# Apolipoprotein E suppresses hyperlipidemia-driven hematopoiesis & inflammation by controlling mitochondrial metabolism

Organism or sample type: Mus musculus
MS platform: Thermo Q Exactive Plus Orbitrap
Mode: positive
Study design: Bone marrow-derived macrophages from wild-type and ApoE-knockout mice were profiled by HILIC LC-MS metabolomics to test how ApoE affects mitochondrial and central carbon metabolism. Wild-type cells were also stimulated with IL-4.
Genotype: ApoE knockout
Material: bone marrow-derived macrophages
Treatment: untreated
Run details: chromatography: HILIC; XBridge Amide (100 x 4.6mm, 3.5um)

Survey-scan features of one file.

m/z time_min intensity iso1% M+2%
87.0916 0.09 1.1e5 - -
100.1121 0.12 3.6e5 7 -
183.1622 0.12 3.4e5 - -
118.1226 0.12 2.4e5 - -
143.1543 0.12 1.4e5 - -
169.1699 0.12 1.0e5 - -
185.1593 0.12 9.8e4 - -
366.1937 0.12 9.7e4 - -
168.1261 0.12 7.7e4 - -
171.1855 0.12 7.7e4 - -
288.1916 0.12 7.3e4 - -
114.1106 0.12 3.5e4 - -
238.2277 0.15 8.2e5 14 -
159.1492 0.15 4.9e5 - -
210.1964 0.15 4.8e5 - -
115.1230 0.15 4.4e5 - -
185.1648 0.15 3.7e5 - -
180.1091 0.15 4.6e4 - -
197.2011 0.15 4.0e4 - -
165.1386 0.18 3.7e4 - -
83.0689 0.27 2.8e4 - -
121.9744 0.36 5.8e4 - -
274.1060 0.41 4.8e4 - -
118.0863 0.44 1.0e6 - -
83.0652 0.62 2.9e4 - -
79.9873 0.67 3.1e4 - -
74.0965 0.99 9.1e5 - -
122.0812 1.05 7.9e5 - -
118.0863 1.08 9.8e5 - -
721.5048 1.08 3.2e4 - -
300.1213 1.08 3.0e4 - -
139.0978 1.08 2.8e4 - -
86.0600 1.11 4.0e4 - -
73.0761 1.11 3.6e4 - -
83.0688 1.11 3.3e4 - -
445.2328 1.28 5.3e4 - -
74.0965 1.31 6.9e5 - -
399.2500 1.31 2.5e4 - -
106.0394 1.37 2.9e4 - -
79.9924 1.51 2.7e4 - -
188.8253 1.54 3.3e4 - -
170.8543 1.66 5.2e4 - -
440.3579 1.78 3.2e4 - -
484.3840 1.78 2.6e4 - -
401.2868 1.78 2.5e4 - -
260.7608 1.78 2.5e4 - -
244.7869 1.80 4.6e4 - -
112.8957 1.83 7.0e5 - -
137.9483 1.83 3.8e4 - -
204.9674 1.83 2.9e4 - -
81.0470 1.89 5.3e4 - -
358.3676 1.89 4.5e4 - -
228.8129 1.89 3.3e4 - -
396.3314 1.89 2.9e4 - -
118.0863 1.92 9.8e5 - -
114.0662 1.95 1.0e6 - -
346.3312 1.98 2.0e5 21 -
186.8282 1.98 4.3e4 - -
318.3000 1.98 3.0e4 - -
461.2873 1.98 2.8e4 - -
245.1149 2.01 6.3e4 - -
372.3469 2.01 5.9e4 - -
83.0682 2.04 3.7e4 - -
352.3054 2.04 2.5e4 - -
302.3050 2.07 2.7e4 - -
274.2739 2.12 9.3e4 - -
83.0517 2.12 3.8e4 - -
549.3399 2.15 2.5e4 - -
83.0579 2.18 1.2e5 - -
262.7581 2.18 2.7e4 - -
332.3307 2.18 2.6e4 - -
194.0786 2.21 6.2e4 - -
330.3363 2.21 4.3e4 - -
294.0736 2.21 3.2e4 - -
230.8100 2.24 4.0e4 - -
210.0526 2.27 1.2e5 - -
310.1314 2.27 1.1e5 - -
374.3627 2.27 5.4e4 - -
81.0473 2.27 4.6e4 - -
375.0980 2.27 4.2e4 - -
246.2427 2.27 3.9e4 - -
189.0576 2.27 3.9e4 - -
193.0019 2.27 2.8e4 - -
393.1684 2.27 2.8e4 - -
366.1580 2.27 2.8e4 - -
275.0946 2.30 3.6e4 - -
302.9825 2.30 2.6e4 - -
293.1050 2.30 2.5e4 - -
331.0607 2.33 1.2e5 - -
267.0061 2.33 1.1e5 - -
314.3415 2.33 9.4e4 - -
282.9800 2.33 7.3e4 - -
315.0866 2.33 5.2e4 - -
251.0322 2.33 4.4e4 - -
234.9171 2.35 1.6e5 - -
230.2477 2.35 1.0e5 - -
274.2376 2.35 7.8e4 - -
300.9461 2.35 6.9e4 - -
402.0976 2.35 6.1e4 - -
229.1409 2.35 5.4e4 - -
316.9200 2.35 4.9e4 - -
238.0475 2.35 4.1e4 - -
236.9152 2.35 3.4e4 - -
352.1418 2.35 2.5e4 - -
420.2405 2.35 2.5e4 - -
453.2091 2.38 7.9e4 - -
432.2799 2.38 6.1e4 - -
133.0760 2.38 4.9e4 - -
497.2356 2.38 4.8e4 - -
241.1182 2.38 4.6e4 - -
380.1920 2.38 4.1e4 - -
476.3062 2.38 3.9e4 - -
260.2220 2.38 3.6e4 - -
206.0774 2.41 7.7e5 8 15
146.0188 2.41 4.3e5 5 -
246.2063 2.41 2.6e5 11 -
365.1567 2.41 1.3e5 - -
409.1830 2.41 1.1e5 - -
294.9291 2.41 1.1e5 - -
344.2275 2.41 8.6e4 - -
265.1158 2.41 8.1e4 - -
388.2539 2.41 8.0e4 - -
349.1828 2.41 7.8e4 - -
256.1753 2.41 6.8e4 - -
161.9928 2.41 6.2e4 - -
393.2094 2.41 5.7e4 - -
202.9941 2.41 5.1e4 - -
304.0611 2.41 5.1e4 - -
304.0079 2.41 3.7e4 - -
297.9907 2.41 3.4e4 - -
263.0315 2.41 3.2e4 - -
242.0231 2.41 3.2e4 - -
158.0124 2.41 2.8e4 - -
364.0160 2.41 2.7e4 - -
98.9749 2.41 2.5e4 - -
104.9924 2.44 1.1e6 2 -
199.0012 2.44 1.0e6 - -
222.0050 2.44 5.9e5 - -
218.9432 2.44 4.2e5 4 -
202.9693 2.44 4.1e5 4 -
200.9966 2.44 3.7e5 - -
237.9788 2.44 3.4e5 - -
281.0897 2.44 3.3e5 13 8
241.0495 2.44 3.3e5 8 -
146.1651 2.44 2.7e5 7 -
186.9953 2.44 2.5e5 - -
261.1309 2.44 2.0e5 11 -
278.9556 2.44 1.6e5 - -
277.1047 2.44 1.5e5 - -
305.1568 2.44 1.4e5 - -
225.0720 2.44 1.3e5 - -
321.1306 2.44 1.1e5 28 -
300.2015 2.44 9.3e4 - -
247.0040 2.44 9.0e4 - -
301.1868 2.44 7.7e4 - -
239.9775 2.44 7.4e4 - -
364.1419 2.44 7.4e4 - -
323.0398 2.44 7.3e4 - -
284.9720 2.44 6.9e4 - -
184.0454 2.44 6.2e4 - -
185.0589 2.44 6.0e4 - -
268.9982 2.44 5.6e4 - -
360.9578 2.44 5.6e4 - -
381.1681 2.44 5.0e4 - -
153.0633 2.44 5.0e4 - -
296.9277 2.44 4.8e4 - -
294.1729 2.44 4.6e4 - -
184.0620 2.44 4.3e4 - -
226.0477 2.44 4.0e4 - -
344.9824 2.44 4.0e4 - -
339.0171 2.44 3.7e4 - -
307.0623 2.44 3.5e4 - -
79.9921 2.44 3.1e4 - -
376.9320 2.44 3.1e4 - -
181.0367 2.44 3.1e4 - -
379.9922 2.44 3.0e4 - -
241.9728 2.44 2.9e4 - -
208.0250 2.44 2.7e4 - -
167.0550 2.44 2.7e4 - -
226.1073 2.44 2.6e4 - -
408.1793 2.44 2.6e4 - -
262.9781 2.47 1.2e5 20 36
239.1488 2.47 4.5e4 - -
213.9344 2.47 3.8e4 - -
181.0200 2.47 2.7e4 - -
215.9833 2.47 2.5e4 - -
227.0696 2.47 2.5e4 - -
217.1046 2.50 2.8e5 - -
226.0855 2.50 2.7e4 - -
200.0229 2.53 2.0e5 - -
233.0785 2.53 1.0e5 - -
212.1492 2.53 3.4e4 - -
207.0808 2.53 3.1e4 - -
350.1109 2.53 3.0e4 - -
224.0947 2.53 2.9e4 - -
182.0255 2.53 2.8e4 - -
200.0430 2.53 2.8e4 - -
181.0147 2.53 2.8e4 - -
294.1547 2.53 2.7e4 - -
386.1236 2.53 2.7e4 - -
